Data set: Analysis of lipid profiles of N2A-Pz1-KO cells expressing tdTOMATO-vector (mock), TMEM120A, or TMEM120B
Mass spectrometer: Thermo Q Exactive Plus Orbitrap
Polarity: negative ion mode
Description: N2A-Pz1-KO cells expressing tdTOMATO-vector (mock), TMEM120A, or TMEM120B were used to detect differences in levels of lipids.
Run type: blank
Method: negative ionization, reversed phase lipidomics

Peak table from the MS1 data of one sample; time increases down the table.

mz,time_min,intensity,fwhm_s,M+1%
512.9494,21.56,2.6e4,84,-
529.2593,21.56,2.0e4,5,-
430.0581,21.57,4.1e4,43,-
229.1810,21.57,2.2e4,16,-
788.9775,21.57,2.1e4,13,-
651.0196,21.57,1.9e4,7,-
488.3825,21.58,2.7e4,5,-
341.2698,21.58,2.4e4,28,-
655.9432,21.58,1.9e4,12,-
392.9753,21.58,6.4e4,144,-
239.0957,21.58,5.7e4,8,-
432.0131,21.58,2.4e4,44,-
484.9532,21.58,2.4e4,33,-
236.9469,21.58,2.4e4,6,-
254.2209,21.58,2.2e4,8,-
416.0222,21.58,2.1e4,3,-
239.1291,21.59,8.0e4,18,-
320.9018,21.59,3.1e4,8,-
530.2768,21.59,2.0e4,6,-
216.9560,21.60,2.5e4,64,-
407.0072,21.60,2.1e4,11,-
412.3435,21.61,2.4e4,10,-
347.8608,21.61,2.2e4,6,-
243.1967,21.61,2.1e4,8,-
269.0130,21.62,2.2e4,4,-
426.0008,21.64,2.5e4,37,-
285.0832,21.64,2.3e4,26,-
341.1289,21.64,2.1e4,8,-
235.0405,21.64,2.1e4,7,-
467.3032,21.64,2.1e4,10,-
397.1587,21.64,2.1e4,22,-
489.8981,21.64,2.0e4,5,-
368.3616,21.65,2.4e4,17,-
355.9976,21.65,2.0e4,4,-
259.0588,21.65,2.0e4,7,-
253.1448,21.65,3.3e4,18,-
264.0424,21.65,2.6e4,10,-
343.9976,21.65,2.5e4,24,-
548.9131,21.65,2.2e4,11,-
298.2469,21.65,2.2e4,4,-
